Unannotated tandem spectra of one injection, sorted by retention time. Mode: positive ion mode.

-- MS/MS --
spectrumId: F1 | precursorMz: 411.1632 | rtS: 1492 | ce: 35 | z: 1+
n,peak_mz,I (%)
1,185.1263,2.34
2,249.1130,100.00
3,250.0222,1.97
4,291.2089,11.71
5,321.1685,4.64
6,333.3127,1.08
7,351.1910,2.19
8,353.1504,1.03
9,393.2354,4.17

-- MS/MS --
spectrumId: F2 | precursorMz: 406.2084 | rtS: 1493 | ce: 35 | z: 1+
n,peak_mz,I (%)
1,143.1587,1.16
2,191.1862,5.12
3,209.1046,7.39
4,227.1437,100.00
5,244.2224,1.44
6,274.1137,2.71
7,275.1257,1.08
8,276.1098,2.11
9,305.1760,1.67
10,306.2298,2.18
11,336.2111,2.51
12,347.0712,2.18
13,361.2990,2.78
14,362.1878,12.55
15,363.0868,1.42
16,364.9352,1.21
17,387.3275,1.28

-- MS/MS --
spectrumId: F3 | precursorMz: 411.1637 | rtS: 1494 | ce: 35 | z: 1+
n,peak_mz,I (%)
1,185.1412,1.92
2,249.1932,100.00
3,250.1946,1.35
4,291.2160,9.50
5,309.1498,1.26
6,321.2509,4.03
7,351.0756,3.35
8,353.0141,1.47
9,367.1919,1.15
10,393.2232,5.01

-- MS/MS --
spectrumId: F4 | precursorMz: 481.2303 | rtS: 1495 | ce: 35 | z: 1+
n,peak_mz,I (%)
1,301.1812,1.46
2,311.0848,9.79
3,319.1715,3.59
4,329.0190,3.92
5,355.0424,1.13
6,365.1749,1.04
7,383.0734,1.10
8,400.9414,1.00
9,421.0843,1.02
10,427.1372,1.22
11,435.2379,1.25
12,437.0782,1.46
13,439.9955,2.41
14,445.1522,8.00
15,451.2314,1.12
16,462.9113,100.00
17,472.4349,1.28

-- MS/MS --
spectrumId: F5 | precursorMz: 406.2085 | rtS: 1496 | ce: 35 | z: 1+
n,peak_mz,I (%)
1,191.1721,16.24
2,226.2782,13.27
3,227.2065,100.00
4,244.2213,17.33
5,274.1373,13.33
6,275.2398,6.73
7,276.2324,7.14
8,305.2661,14.05
9,306.2450,13.15
10,336.2611,14.72
11,346.2366,6.07
12,347.2559,7.08
13,361.3248,13.88
14,362.2076,88.38
15,363.2044,7.78
16,365.0565,11.46
17,388.2414,47.97
18,388.9085,9.78

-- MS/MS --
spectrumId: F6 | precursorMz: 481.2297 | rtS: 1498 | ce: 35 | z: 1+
n,peak_mz,I (%)
1,167.1823,1.05
2,300.9886,3.30
3,311.2020,9.00
4,319.0970,3.55
5,329.0859,5.44
6,355.1030,1.19
7,382.6826,1.30
8,423.3897,1.72
9,427.2012,1.24
10,435.0966,1.24
11,437.3181,1.70
12,440.0085,1.19
13,445.0622,7.43
14,462.9449,100.00
15,464.2855,1.22
16,471.8246,3.09

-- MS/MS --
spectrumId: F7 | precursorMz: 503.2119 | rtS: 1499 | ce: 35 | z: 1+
n,peak_mz,I (%)
1,175.1648,12.07
2,317.0875,43.65
3,319.1365,23.03
4,335.0815,7.07
5,337.1659,5.12
6,341.2061,12.92
7,351.2701,23.65
8,363.2200,5.45
9,369.2774,18.75
10,371.1157,4.60
11,417.1217,28.12
12,435.0770,11.58
13,455.1999,6.88
14,456.8343,7.99
15,459.1930,5.07
16,467.2401,5.35
17,485.2249,100.00
18,486.2920,14.89

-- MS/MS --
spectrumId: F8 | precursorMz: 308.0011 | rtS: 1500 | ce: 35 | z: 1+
n,peak_mz,I (%)
1,175.0401,9.47
2,180.0275,3.34
3,201.9782,29.42
4,208.1133,7.57
5,209.0900,9.55
6,216.1139,2.37
7,223.0591,2.20
8,238.0833,2.68
9,244.0535,88.38
10,245.0488,12.09
11,265.9401,48.78
12,280.0203,100.00
13,289.0126,2.79
14,290.0662,1.56

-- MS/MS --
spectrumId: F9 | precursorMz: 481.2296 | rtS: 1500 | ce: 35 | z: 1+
n,peak_mz,I (%)
1,301.1813,2.92
2,301.8704,2.28
3,311.0483,12.46
4,319.2368,7.36
5,329.1152,4.69
6,349.2401,1.86
7,355.0717,3.40
8,383.2442,2.90
9,400.9831,2.19
10,407.0753,1.92
11,423.3045,2.46
12,427.1850,1.84
13,437.1991,3.91
14,440.0374,4.56
15,445.2303,6.07
16,462.9424,100.00
17,463.8299,2.76
18,471.7771,2.12

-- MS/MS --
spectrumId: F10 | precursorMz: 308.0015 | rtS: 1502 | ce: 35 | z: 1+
n,peak_mz,I (%)
1,175.0531,9.01
2,180.0994,3.06
3,202.0025,28.64
4,208.1028,8.30
5,209.1088,8.63
6,216.0503,2.23
7,222.9917,1.55
8,238.0268,2.68
9,244.0610,89.65
10,245.1313,12.94
11,265.9646,50.54
12,280.0308,100.00
13,289.1027,2.10
14,290.1558,1.38

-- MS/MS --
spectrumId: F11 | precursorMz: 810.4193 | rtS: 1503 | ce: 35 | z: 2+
n,peak_mz,I (%)
1,640.0526,3.70
2,666.0308,22.56
3,680.0377,83.64
4,680.9573,11.00
5,722.6013,23.27
6,728.0334,7.51
7,736.3570,100.00
8,737.0117,69.09
9,788.0927,27.17
10,793.1290,9.25
11,793.8915,4.76
12,994.4328,6.71
13,1065.4700,12.41
14,1066.5083,5.99
15,1164.5229,24.94
16,1165.5443,13.28
17,1221.5569,10.42
18,1222.5376,7.26

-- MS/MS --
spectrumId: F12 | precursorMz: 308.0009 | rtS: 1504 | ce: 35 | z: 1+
n,peak_mz,I (%)
1,175.0655,8.62
2,180.0534,4.15
3,201.9919,30.00
4,208.1455,7.68
5,209.1784,8.81
6,216.0787,1.90
7,223.0713,2.35
8,238.0287,2.78
9,240.0240,1.23
10,244.0527,91.36
11,245.0738,13.20
12,265.9128,47.12
13,279.9985,100.00
14,289.0078,2.12
15,290.0095,1.44

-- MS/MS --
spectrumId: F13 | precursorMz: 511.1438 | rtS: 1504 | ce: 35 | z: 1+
n,peak_mz,I (%)
1,229.0849,1.34
2,317.0585,100.00
3,467.1810,1.22

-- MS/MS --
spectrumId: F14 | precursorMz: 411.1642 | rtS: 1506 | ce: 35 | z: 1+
n,peak_mz,I (%)
1,185.1643,3.59
2,249.1523,100.00
3,291.1764,13.01
4,321.2158,3.27
5,330.1302,4.53
6,345.3113,1.32
7,351.2911,8.35
8,367.2926,1.29
9,393.0850,6.51

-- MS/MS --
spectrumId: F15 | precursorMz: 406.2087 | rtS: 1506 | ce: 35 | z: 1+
n,peak_mz,I (%)
1,227.1636,100.00
2,244.1365,22.73
3,245.1413,12.96
4,273.1213,13.45
5,274.2421,21.06
6,275.1703,17.21
7,305.2444,14.49
8,318.1262,11.77
9,319.1575,9.84
10,320.2729,14.70
11,324.8398,20.23
12,336.0779,12.61
13,344.2564,11.24
14,346.1025,10.17
15,347.1568,19.04
16,349.2228,8.63
17,362.1111,39.01
18,388.2912,55.37

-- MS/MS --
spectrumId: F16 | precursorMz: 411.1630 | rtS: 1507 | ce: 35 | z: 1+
n,peak_mz,I (%)
1,185.0442,3.96
2,249.1853,100.00
3,291.2254,13.39
4,321.1397,3.56
5,330.1371,6.95
6,351.1459,4.75
7,393.3024,2.88

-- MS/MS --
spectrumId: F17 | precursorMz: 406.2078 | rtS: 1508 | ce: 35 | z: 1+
n,peak_mz,I (%)
1,191.1768,2.91
2,209.2539,6.71
3,227.1119,100.00
4,388.1844,5.39
5,388.8508,11.79

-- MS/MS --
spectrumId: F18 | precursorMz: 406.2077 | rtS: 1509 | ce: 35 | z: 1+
n,peak_mz,I (%)
1,191.0918,3.33
2,209.1517,4.89
3,227.1478,100.00
4,388.7040,16.43

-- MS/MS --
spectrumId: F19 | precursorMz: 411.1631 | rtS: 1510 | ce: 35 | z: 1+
n,peak_mz,I (%)
1,185.0830,3.93
2,249.1368,100.00
3,250.1563,1.35
4,291.1608,11.87
5,321.1648,3.42
6,330.0999,6.67
7,351.1857,6.07
8,367.1398,1.75
9,393.2496,1.58

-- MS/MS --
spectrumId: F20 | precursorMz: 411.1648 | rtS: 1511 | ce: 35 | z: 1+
n,peak_mz,I (%)
1,185.0953,3.33
2,249.1362,100.00
3,291.1690,11.94
4,321.2161,3.93
5,330.1173,9.56
6,351.2391,5.60
7,393.2429,1.40

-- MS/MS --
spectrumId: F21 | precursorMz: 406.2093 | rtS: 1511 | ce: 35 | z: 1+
n,peak_mz,I (%)
1,191.1069,4.01
2,209.2050,6.19
3,227.0746,100.00
4,387.7544,2.00
5,388.6858,16.24

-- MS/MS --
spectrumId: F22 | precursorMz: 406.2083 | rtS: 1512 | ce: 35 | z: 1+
n,peak_mz,I (%)
1,191.2006,3.35
2,209.1954,6.65
3,227.1042,100.00
4,387.8737,2.26
5,388.7916,15.78

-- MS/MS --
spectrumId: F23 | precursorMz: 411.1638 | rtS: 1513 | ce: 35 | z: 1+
n,peak_mz,I (%)
1,185.0045,2.82
2,249.1856,100.00
3,250.2161,1.54
4,291.1523,12.84
5,321.2508,5.23
6,330.3547,1.64
7,351.1014,5.42
8,393.3175,2.90

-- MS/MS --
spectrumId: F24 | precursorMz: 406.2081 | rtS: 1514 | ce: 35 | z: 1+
n,peak_mz,I (%)
1,191.1007,3.58
2,209.1335,5.59
3,227.0863,100.00
4,388.1041,3.57
5,388.8401,12.89

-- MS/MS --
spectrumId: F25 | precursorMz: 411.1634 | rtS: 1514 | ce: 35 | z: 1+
n,peak_mz,I (%)
1,185.1564,2.51
2,249.1154,100.00
3,291.2098,9.08
4,321.2552,4.61
5,330.0067,4.95
6,351.2491,5.67

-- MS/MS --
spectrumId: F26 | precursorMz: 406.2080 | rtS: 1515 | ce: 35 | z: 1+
n,peak_mz,I (%)
1,191.1641,3.34
2,209.2274,4.61
3,227.0781,100.00
4,387.4776,1.77
5,388.1049,1.33
6,388.7155,15.76

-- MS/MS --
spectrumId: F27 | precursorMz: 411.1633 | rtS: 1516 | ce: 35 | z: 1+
n,peak_mz,I (%)
1,185.1321,3.77
2,249.1273,100.00
3,250.0262,1.12
4,291.2542,15.94
5,321.2417,3.65
6,330.2986,2.27
7,351.2152,5.51

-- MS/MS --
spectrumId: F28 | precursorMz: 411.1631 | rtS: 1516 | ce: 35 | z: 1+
n,peak_mz,I (%)
1,185.1851,3.06
2,202.9859,1.20
3,249.1364,100.00
4,266.7849,1.16
5,291.1288,11.88
6,321.2136,7.03
7,330.2462,4.45
8,351.1689,6.74
9,365.1492,1.62

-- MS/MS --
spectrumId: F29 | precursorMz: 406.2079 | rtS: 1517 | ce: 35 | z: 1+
n,peak_mz,I (%)
1,191.1907,3.30
2,209.2215,5.10
3,227.0863,100.00

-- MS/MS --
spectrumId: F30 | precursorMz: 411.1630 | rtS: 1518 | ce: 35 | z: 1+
n,peak_mz,I (%)
1,185.1288,3.15
2,201.0815,1.49
3,203.0763,1.62
4,249.2023,100.00
5,250.1891,2.14
6,291.2115,12.49
7,321.2905,3.34
8,330.1857,1.33
9,351.2278,5.67
10,393.2527,4.34

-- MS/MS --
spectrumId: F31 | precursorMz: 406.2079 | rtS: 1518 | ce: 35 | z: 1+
n,peak_mz,I (%)
1,191.0525,3.37
2,209.1526,6.28
3,227.0795,100.00
4,387.7835,2.75
5,388.7456,18.24

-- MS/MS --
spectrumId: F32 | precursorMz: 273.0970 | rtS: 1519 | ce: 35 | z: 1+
n,peak_mz,I (%)
1,85.0869,5.24
2,103.1415,2.65
3,143.1534,5.33
4,153.0402,45.21
5,159.0620,6.63
6,170.9878,59.23
7,189.1175,7.95
8,193.0832,9.03
9,197.1256,2.87
10,199.0530,7.09
11,209.1902,11.31
12,211.0477,12.34
13,213.0855,2.91
14,219.1256,7.79
15,227.0777,47.71
16,229.0813,2.45
17,237.0551,63.33
18,254.9826,100.00

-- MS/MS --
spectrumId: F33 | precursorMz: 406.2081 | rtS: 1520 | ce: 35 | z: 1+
n,peak_mz,I (%)
1,191.1269,4.44
2,209.1448,5.73
3,227.0577,100.00
4,324.9479,2.26
5,335.0810,1.86
6,349.2496,5.47
7,371.2350,1.30
8,387.4711,2.15
9,388.1916,9.01
10,388.8528,13.84

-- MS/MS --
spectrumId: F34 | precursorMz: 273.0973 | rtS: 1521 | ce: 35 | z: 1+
n,peak_mz,I (%)
1,85.1151,4.85
2,103.1087,2.75
3,143.1460,4.45
4,153.0154,43.31
5,159.0321,5.76
6,171.0912,58.06
7,189.1057,7.71
8,193.0860,8.33
9,195.0157,2.29
10,197.1006,2.23
11,199.0294,7.65
12,209.0604,11.20
13,211.1429,11.38
14,213.0052,3.23
15,219.0410,7.81
16,227.0579,43.99
17,237.0616,59.72
18,254.9777,100.00

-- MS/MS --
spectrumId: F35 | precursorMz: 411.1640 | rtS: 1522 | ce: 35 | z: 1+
n,peak_mz,I (%)
1,185.0628,3.04
2,201.0849,1.38
3,203.1178,5.35
4,231.1322,3.32
5,233.0336,1.54
6,244.9913,1.12
7,249.1448,100.00
8,250.2844,1.26
9,291.2039,8.23
10,321.2454,5.43
11,330.3452,2.14
12,343.0069,1.07
13,349.2083,1.96
14,351.3251,5.25
15,365.2182,1.37
16,367.1626,2.94
17,383.2335,1.08
18,393.2552,5.20

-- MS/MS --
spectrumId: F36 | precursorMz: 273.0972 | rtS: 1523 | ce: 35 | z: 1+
n,peak_mz,I (%)
1,85.0485,4.93
2,143.1305,5.78
3,153.0129,45.48
4,159.1587,6.07
5,171.0779,59.81
6,181.0692,2.19
7,189.0906,6.70
8,193.1817,8.92
9,197.0891,2.68
10,199.0792,7.31
11,209.1515,11.71
12,211.1375,13.28
13,213.0578,3.16
14,219.0591,8.09
15,227.0557,46.12
16,229.1396,2.45
17,237.0552,62.89
18,255.0016,100.00

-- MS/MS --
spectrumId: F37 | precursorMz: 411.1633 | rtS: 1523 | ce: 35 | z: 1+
n,peak_mz,I (%)
1,185.0915,4.28
2,201.1034,2.38
3,203.1039,13.88
4,231.1956,4.66
5,233.1210,2.29
6,245.1049,2.82
7,249.1754,100.00
8,291.0706,15.89
9,321.1937,7.04
10,330.2329,2.84
11,335.8278,2.25
12,343.0249,2.00
13,349.1745,1.96
14,351.1973,8.53
15,365.2445,3.17
16,367.1860,10.69
17,369.9083,1.54
18,393.2104,10.60

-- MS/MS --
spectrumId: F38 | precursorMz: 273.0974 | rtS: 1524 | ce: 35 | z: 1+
n,peak_mz,I (%)
1,85.1142,5.73
2,143.0502,6.08
3,153.0811,45.70
4,159.1378,6.38
5,170.9995,62.11
6,181.1290,2.81
7,188.9833,7.45
8,193.2032,8.33
9,197.0094,2.96
10,199.0287,8.75
11,209.0808,13.55
12,211.0533,12.67
13,212.9689,3.30
14,219.1476,8.40
15,227.0718,51.22
16,229.1167,2.01
17,237.0367,64.21
18,254.9843,100.00

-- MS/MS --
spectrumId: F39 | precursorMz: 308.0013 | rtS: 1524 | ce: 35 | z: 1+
n,peak_mz,I (%)
1,174.9676,8.22
2,180.1454,3.16
3,202.0742,28.64
4,208.0924,8.26
5,209.0921,9.52
6,216.1495,2.09
7,223.1012,1.97
8,237.9963,2.72
9,244.0484,90.72
10,245.1320,12.61
11,265.9492,46.26
12,280.0219,100.00

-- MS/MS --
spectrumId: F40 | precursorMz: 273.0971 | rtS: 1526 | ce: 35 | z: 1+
n,peak_mz,I (%)
1,85.0734,5.47
2,143.1067,4.91
3,153.1036,42.65
4,159.0519,8.06
5,171.0626,57.57
6,181.1212,1.99
7,189.0809,6.70
8,193.1557,8.51
9,197.0625,2.28
10,199.0771,7.14
11,209.0775,10.97
12,211.0659,11.52
13,213.0695,2.96
14,219.1433,8.79
15,227.0492,44.68
16,229.1858,2.07
17,237.0552,60.06
18,255.0289,100.00

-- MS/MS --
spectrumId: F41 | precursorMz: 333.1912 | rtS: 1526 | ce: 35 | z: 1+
n,peak_mz,I (%)
1,169.0051,7.00
2,171.1261,9.88
3,185.0635,8.32
4,186.1565,8.63
5,203.0934,16.28
6,204.1060,23.51
7,205.1569,53.17
8,229.1490,100.00
9,247.0932,12.76
10,250.9593,5.81
11,271.0125,6.77
12,287.1389,85.89
13,289.1138,19.90
14,296.9907,12.08
15,304.2950,7.10
16,305.0959,9.52
17,311.0603,41.26
18,315.2112,70.90

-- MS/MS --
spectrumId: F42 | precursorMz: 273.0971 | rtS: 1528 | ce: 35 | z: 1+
n,peak_mz,I (%)
1,143.1364,5.50
2,153.0002,46.36
3,159.0565,7.76
4,170.9912,56.15
5,181.0998,3.31
6,189.1349,7.77
7,193.0861,7.93
8,194.9686,3.05
9,197.0341,2.53
10,199.0190,7.57
11,209.1600,11.93
12,211.0910,13.48
13,213.1019,3.08
14,219.0258,8.43
15,227.1414,48.32
16,229.1046,2.38
17,237.0782,62.40
18,254.9699,100.00

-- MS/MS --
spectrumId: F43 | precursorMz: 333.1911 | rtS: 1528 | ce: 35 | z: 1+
n,peak_mz,I (%)
1,169.0805,22.66
2,171.1380,12.20
3,185.0712,7.80
4,187.0935,8.10
5,203.0842,43.51
6,204.1472,21.69
7,205.1490,73.00
8,229.1433,94.14
9,247.1059,32.81
10,273.1959,12.87
11,287.2546,100.00
12,289.1571,9.94
13,290.6916,7.40
14,297.2948,14.98
15,305.0862,17.15
16,311.1424,79.83
17,315.0976,71.19
18,324.0298,18.76

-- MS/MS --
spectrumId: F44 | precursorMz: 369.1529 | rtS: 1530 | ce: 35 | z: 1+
n,peak_mz,I (%)
1,175.1056,1.66
2,207.2348,14.45
3,243.1848,6.19
4,244.8947,1.35
5,249.1346,2.07
6,256.9603,3.83
7,279.2071,17.76
8,284.1771,3.51
9,299.2407,2.70
10,309.1312,100.00
11,312.2594,1.49
12,325.0939,4.03
13,333.3267,1.71
14,339.1794,3.53
15,340.8606,1.74
16,351.1806,30.49
17,354.3194,1.53
18,360.1266,24.18

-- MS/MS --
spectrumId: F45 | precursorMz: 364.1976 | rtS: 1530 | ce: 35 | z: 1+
n,peak_mz,I (%)
1,163.1277,2.75
2,164.1407,1.49
3,185.0839,1.42
4,202.0857,4.18
5,310.9796,2.75
6,328.2950,6.54
7,329.0959,24.44
8,346.2942,25.76
9,346.9012,100.00
10,354.9349,1.33

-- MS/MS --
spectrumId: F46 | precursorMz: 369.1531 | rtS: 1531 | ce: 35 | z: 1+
n,peak_mz,I (%)
1,136.1263,2.65
2,185.0524,1.55
3,207.1651,16.89
4,243.0075,2.53
5,257.1856,3.19
6,263.0369,2.10
7,279.2020,17.65
8,289.2822,1.93
9,299.2253,5.85
10,309.2204,100.00
11,325.1424,1.63
12,332.6926,2.83
13,333.3509,1.77
14,339.2344,2.59
15,346.9727,2.62
16,351.1131,23.12
17,360.2038,39.28
18,360.9134,3.63

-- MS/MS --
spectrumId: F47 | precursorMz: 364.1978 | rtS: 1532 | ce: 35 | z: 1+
n,peak_mz,I (%)
1,163.0548,1.71
2,185.0056,1.09
3,202.1644,4.01
4,311.2304,2.41
5,328.8783,29.93
6,346.2353,23.43
7,347.0068,100.00
8,355.0828,1.03

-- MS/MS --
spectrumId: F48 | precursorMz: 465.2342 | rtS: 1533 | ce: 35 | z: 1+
n,peak_mz,I (%)
1,277.0655,2.45
2,285.1851,1.84
3,303.2015,100.00
4,304.1430,5.39
5,312.9629,2.12
6,331.3321,2.11
7,333.2589,7.68
8,343.1041,3.80
9,348.3599,3.31
10,349.1342,7.19
11,359.2946,15.19
12,361.1315,2.05
13,379.2677,6.99
14,403.2996,2.35
15,419.1440,2.49
16,421.3053,2.57
17,429.2329,2.15
18,447.1645,14.86

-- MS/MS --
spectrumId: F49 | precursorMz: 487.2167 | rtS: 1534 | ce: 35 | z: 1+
n,peak_mz,I (%)
1,275.1469,2.68
2,335.1116,100.00

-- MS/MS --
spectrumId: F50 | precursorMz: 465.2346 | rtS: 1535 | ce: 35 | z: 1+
n,peak_mz,I (%)
1,275.1945,1.62
2,293.1543,1.43
3,303.2047,100.00
4,304.2820,5.93
5,313.1616,1.64
6,331.1288,1.34
7,332.1237,1.39
8,333.2293,4.19
9,337.1897,1.30
10,343.1095,1.59
11,347.0343,1.75
12,348.1778,1.60
13,349.1904,5.78
14,359.1653,7.85
15,379.1672,2.98
16,421.1787,1.67
17,437.0536,1.75
18,447.2262,11.11

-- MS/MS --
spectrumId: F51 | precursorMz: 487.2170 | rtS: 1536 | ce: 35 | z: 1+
n,peak_mz,I (%)
1,275.1141,2.69
2,335.0926,100.00

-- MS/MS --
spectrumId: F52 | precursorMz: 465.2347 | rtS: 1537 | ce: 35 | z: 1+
n,peak_mz,I (%)
1,153.1983,1.63
2,245.1061,1.31
3,247.2051,1.07
4,275.3175,2.88
5,277.0859,2.33
6,285.1275,1.05
7,303.1702,100.00
8,304.1675,6.30
9,333.2809,1.89
10,343.2513,1.06
11,345.1165,1.62
12,347.2620,1.46
13,348.1771,1.18
14,349.1947,5.95
15,359.2267,3.63
16,379.0888,4.06
17,421.1373,1.75
18,447.1637,7.99

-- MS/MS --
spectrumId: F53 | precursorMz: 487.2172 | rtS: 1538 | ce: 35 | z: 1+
n,peak_mz,I (%)
1,275.1135,2.66
2,335.1023,100.00

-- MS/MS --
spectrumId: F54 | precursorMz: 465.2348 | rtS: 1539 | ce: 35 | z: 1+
n,peak_mz,I (%)
1,153.1576,1.44
2,246.2621,1.38
3,276.9189,1.30
4,285.1907,1.06
5,295.0488,1.27
6,303.1710,100.00
7,304.2411,2.55
8,333.2500,1.56
9,345.2552,2.68
10,347.0558,1.06
11,348.4169,1.44
12,349.2608,1.95
13,359.2597,1.81
14,379.2466,2.76
15,403.1084,1.62
16,405.1621,1.57
17,421.2877,1.25
18,447.0854,7.78

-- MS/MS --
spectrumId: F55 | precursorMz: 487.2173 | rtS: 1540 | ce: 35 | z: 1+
n,peak_mz,I (%)
1,275.1343,2.78
2,335.1002,100.00

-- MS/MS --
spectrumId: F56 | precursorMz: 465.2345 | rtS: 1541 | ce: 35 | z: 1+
n,peak_mz,I (%)
1,153.1913,1.52
2,277.0985,2.43
3,295.0049,1.64
4,303.2102,100.00
5,304.2511,4.91
6,333.0870,2.68
7,345.1118,1.38
8,347.0436,1.50
9,348.3477,2.17
10,349.2234,5.45
11,359.2013,5.18
12,375.0996,2.41
13,379.2193,6.40
14,403.2299,2.30
15,405.2537,1.29
16,419.1371,3.69
17,429.0687,1.99
18,447.2014,13.88

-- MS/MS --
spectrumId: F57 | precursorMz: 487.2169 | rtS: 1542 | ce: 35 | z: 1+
n,peak_mz,I (%)
1,275.1172,2.79
2,335.0967,100.00

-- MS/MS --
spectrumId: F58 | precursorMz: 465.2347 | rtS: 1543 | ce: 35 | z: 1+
n,peak_mz,I (%)
1,153.1075,3.75
2,277.1433,2.50
3,285.3126,2.11
4,295.0462,2.28
5,301.2174,4.65
6,303.1931,100.00
7,304.2978,8.98
8,312.7783,2.92
9,333.3567,2.98
10,345.1751,1.98
11,348.2411,3.61
12,349.2314,7.12
13,359.2617,13.90
14,379.1354,6.52
15,419.2054,5.80
16,429.3224,4.04
17,447.1028,24.38
18,455.8722,3.56

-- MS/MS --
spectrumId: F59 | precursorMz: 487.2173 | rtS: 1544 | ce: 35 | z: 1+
n,peak_mz,I (%)
1,275.1079,2.75
2,335.1201,100.00

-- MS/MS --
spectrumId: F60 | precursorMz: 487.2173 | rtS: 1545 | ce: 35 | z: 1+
n,peak_mz,I (%)
1,275.1166,3.00
2,335.1046,100.00

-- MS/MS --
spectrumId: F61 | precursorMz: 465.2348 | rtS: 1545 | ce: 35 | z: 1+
n,peak_mz,I (%)
1,153.0628,4.16
2,275.2166,3.00
3,294.9521,3.22
4,301.2423,3.84
5,303.1678,100.00
6,304.1903,6.93
7,332.3508,3.11
8,333.2004,8.53
9,348.1393,4.44
10,349.1479,13.98
11,359.1652,17.54
12,379.1402,8.03
13,405.2448,4.31
14,419.1116,5.62
15,421.2920,3.80
16,435.0925,3.06
17,447.0562,30.30
18,456.2485,2.96

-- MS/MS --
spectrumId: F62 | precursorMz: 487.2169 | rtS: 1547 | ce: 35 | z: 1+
n,peak_mz,I (%)
1,275.0773,2.57
2,335.1156,100.00
3,355.2339,1.22

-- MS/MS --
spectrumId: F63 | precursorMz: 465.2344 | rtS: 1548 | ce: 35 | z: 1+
n,peak_mz,I (%)
1,277.0947,3.88
2,293.1308,3.89
3,301.1493,5.53
4,303.2235,100.00
5,304.2109,6.45
6,333.2231,4.39
7,343.1315,2.97
8,348.0800,2.32
9,349.1901,12.57
10,359.2348,14.45
11,361.1474,2.32
12,379.2281,5.96
13,419.1226,4.98
14,421.0466,3.04
15,429.2478,7.18
16,447.0609,24.00
17,448.2315,2.59
18,456.1101,2.34

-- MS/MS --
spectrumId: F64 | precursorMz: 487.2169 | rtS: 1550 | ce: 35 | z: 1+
n,peak_mz,I (%)
1,275.1408,2.69
2,335.1203,100.00
3,355.0738,1.54

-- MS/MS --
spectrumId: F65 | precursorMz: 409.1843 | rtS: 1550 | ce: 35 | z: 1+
n,peak_mz,I (%)
1,185.0612,37.16
2,201.1689,17.11
3,203.1041,45.46
4,229.1613,11.26
5,231.0990,6.67
6,247.0836,100.00
7,247.9861,5.95
8,255.3001,2.75
9,285.0015,2.57
10,289.2466,22.19
11,319.2375,22.95
12,327.9628,4.07
13,349.1423,26.29
14,377.1604,2.60
15,391.2290,22.77
16,391.9086,2.91
17,393.9367,3.81
18,400.4038,3.24

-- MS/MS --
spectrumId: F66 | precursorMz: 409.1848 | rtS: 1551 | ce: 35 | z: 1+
n,peak_mz,I (%)
1,185.0530,60.69
2,200.9852,22.79
3,203.1315,72.71
4,229.1877,16.09
5,231.1581,6.46
6,247.1681,100.00
7,255.1224,10.26
8,289.2140,22.96
9,319.1640,32.98
10,327.1752,4.63
11,327.9129,4.73
12,339.2531,4.18
13,347.2792,3.33
14,349.1415,48.29
15,361.3609,2.93
16,365.1350,7.22
17,391.1208,37.13
18,393.7763,7.26

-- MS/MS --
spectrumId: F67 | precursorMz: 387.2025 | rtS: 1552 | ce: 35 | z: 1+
n,peak_mz,I (%)
1,149.1265,7.81
2,207.0603,63.33
3,225.0506,100.00
4,267.2432,11.06
5,274.3342,5.39
6,283.0673,4.63
7,283.8350,14.07
8,291.1826,5.37
9,297.3062,5.94
10,305.9008,20.46
11,325.0649,6.42
12,326.9974,7.09
13,341.1090,4.97
14,343.1561,6.30
15,351.1286,11.77
16,356.7783,11.10
17,369.0553,91.46
18,377.9123,22.85

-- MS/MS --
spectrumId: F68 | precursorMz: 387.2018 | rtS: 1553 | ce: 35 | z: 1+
n,peak_mz,I (%)
1,161.1273,5.11
2,189.1142,16.03
3,207.0804,99.56
4,225.0224,100.00
5,267.2570,8.35
6,283.3432,8.63
7,284.1249,5.37
8,291.1155,4.59
9,297.2882,4.66
10,305.8777,7.65
11,325.0647,4.60
12,327.0176,4.67
13,333.1594,5.08
14,343.2890,3.71
15,351.1471,13.29
16,368.6519,29.88
17,369.2574,52.34
18,378.3844,8.66

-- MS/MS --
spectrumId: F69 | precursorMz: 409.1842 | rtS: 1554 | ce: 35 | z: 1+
n,peak_mz,I (%)
1,142.9587,3.99
2,176.2188,6.18
3,185.1087,58.20
4,201.0521,23.00
5,203.1615,97.31
6,229.1572,29.03
7,231.2745,23.01
8,247.0908,100.00
9,255.1929,7.31
10,287.1758,7.21
11,289.1720,23.33
12,319.1923,21.92
13,349.1210,43.29
14,353.2795,6.46
15,358.1588,4.50
16,381.2883,4.18
17,391.2170,16.65
18,394.3704,5.57

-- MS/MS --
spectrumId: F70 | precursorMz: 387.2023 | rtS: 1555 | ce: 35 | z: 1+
n,peak_mz,I (%)
1,149.1480,10.68
2,161.1923,5.72
3,189.1672,14.60
4,207.1426,96.48
5,225.1276,100.00
6,267.0460,4.55
7,283.9014,8.94
8,296.9524,7.53
9,303.1371,4.31
10,306.3110,8.04
11,325.1382,4.42
12,327.1890,4.00
13,333.0219,5.10
14,351.1242,15.58
15,357.0709,5.52
16,369.1674,54.20
17,377.9702,14.48
18,378.7386,3.78

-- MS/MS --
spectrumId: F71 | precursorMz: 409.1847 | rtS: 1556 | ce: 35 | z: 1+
n,peak_mz,I (%)
1,176.1828,4.88
2,185.1305,73.63
3,201.0393,27.39
4,203.1445,95.90
5,207.0562,7.48
6,212.1564,6.95
7,229.2044,42.16
8,231.2095,12.66
9,247.1414,100.00
10,289.1448,37.55
11,305.8179,5.29
12,319.3139,32.89
13,325.0776,7.11
14,328.1114,16.72
15,349.2871,21.78
16,353.1442,20.86
17,365.3242,8.78
18,391.1737,16.49

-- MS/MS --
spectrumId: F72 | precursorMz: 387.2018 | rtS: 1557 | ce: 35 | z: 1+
n,peak_mz,I (%)
1,119.1564,3.56
2,147.0935,4.14
3,161.0988,4.19
4,163.0436,1.61
5,189.1205,12.98
6,207.2041,100.00
7,225.1650,63.96
8,267.2490,5.57
9,284.0279,5.72
10,291.2259,1.65
11,297.2959,4.01
12,306.2570,2.43
13,325.2520,1.54
14,333.2938,1.84
15,351.0555,9.22
16,356.8963,3.50
17,368.9727,66.60
18,378.0428,4.13

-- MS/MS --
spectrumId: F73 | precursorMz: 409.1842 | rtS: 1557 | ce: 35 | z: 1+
n,peak_mz,I (%)
1,176.1825,7.61
2,185.0682,81.79
3,201.0637,30.69
4,203.0631,100.00
5,208.1603,4.29
6,229.2367,93.41
7,231.2281,14.67
8,247.2083,79.54
9,289.2400,33.54
10,303.7374,4.25
11,305.9497,8.94
12,319.0941,28.49
13,328.0555,13.10
14,339.3227,3.33
15,343.3660,5.14
16,349.1343,35.25
17,353.2019,8.11
18,391.1618,22.80

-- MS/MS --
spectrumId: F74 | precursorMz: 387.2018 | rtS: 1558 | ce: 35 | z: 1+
n,peak_mz,I (%)
1,119.1351,2.28
2,123.1116,2.66
3,147.1915,2.40
4,149.1345,9.69
5,161.0798,4.98
6,163.1326,3.01
7,165.1946,1.80
8,189.0880,10.61
9,207.1545,100.00
10,224.9673,62.40
11,267.1860,3.65
12,297.0510,2.47
13,306.1966,2.91
14,333.1342,2.89
15,351.0830,10.67
16,367.9985,5.62
17,368.9995,51.03
18,378.0462,2.87

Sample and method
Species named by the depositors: Eucalyptus camaldulensis
MS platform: LTQ-FT (Thermo Fisher Scientific)
Sample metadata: organism: Eucalyptus camaldulensis; tissue: leaf; isolate: KDRI2022_SE32_EC0001
Dataset: Eucalyptus camaldulensis leaf metabolite analysis
